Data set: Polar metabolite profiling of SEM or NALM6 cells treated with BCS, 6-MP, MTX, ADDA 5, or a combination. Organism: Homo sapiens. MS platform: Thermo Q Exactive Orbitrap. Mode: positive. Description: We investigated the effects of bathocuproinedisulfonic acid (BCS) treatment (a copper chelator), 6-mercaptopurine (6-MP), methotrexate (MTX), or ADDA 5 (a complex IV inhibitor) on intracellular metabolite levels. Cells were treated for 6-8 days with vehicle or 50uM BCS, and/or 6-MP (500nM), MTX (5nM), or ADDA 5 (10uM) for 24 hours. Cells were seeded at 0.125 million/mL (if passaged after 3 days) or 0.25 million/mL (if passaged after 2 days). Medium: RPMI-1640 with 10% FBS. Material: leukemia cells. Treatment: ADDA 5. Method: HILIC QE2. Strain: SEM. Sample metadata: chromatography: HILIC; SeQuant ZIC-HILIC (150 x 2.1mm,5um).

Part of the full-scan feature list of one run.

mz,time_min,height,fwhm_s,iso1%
145.100,7.56,6.8e6,13,-
136.076,7.56,6.0e6,16,9
174.085,7.56,5.9e6,16,-
115.039,7.56,4.7e6,22,-
165.055,7.56,3.9e6,16,8
130.068,7.56,3.4e6,13,-
187.071,7.56,2.8e6,20,8
454.176,7.56,2.5e6,13,12
212.103,7.56,2.5e6,18,11
123.044,7.56,2.2e6,16,9
206.102,7.56,2.2e6,20,9
156.074,7.56,1.8e6,13,-
444.149,7.56,1.7e6,15,20
127.076,7.59,2.2e6,12,-
285.057,7.61,3.8e6,23,-
382.133,7.61,2.0e6,28,16
189.087,7.64,1.3e7,15,9
171.076,7.64,6.8e6,13,7
217.082,7.64,3.4e6,19,10
153.066,7.64,1.7e6,15,9
292.102,7.66,2.8e6,22,13
201.051,7.66,2.3e6,16,8
430.091,7.71,2.2e6,28,25
162.112,7.76,7.2e6,13,8
191.102,7.76,2.4e6,32,-
120.065,7.81,1.0e7,51,-
208.045,7.81,3.9e6,40,-
122.081,7.81,3.0e6,16,-
307.065,7.81,2.0e6,19,14
278.086,7.83,6.5e6,18,11
304.066,7.83,2.4e6,32,14
318.079,7.83,2.3e6,16,11
156.029,7.86,2.9e6,23,8
190.035,7.86,2.8e6,39,-
274.103,7.91,1.2e7,19,11
230.027,7.91,7.7e6,31,7
230.113,7.91,3.3e6,21,10
248.076,7.93,2.3e6,26,9
229.082,7.95,5.1e6,18,9
232.081,8.03,3.5e6,42,10
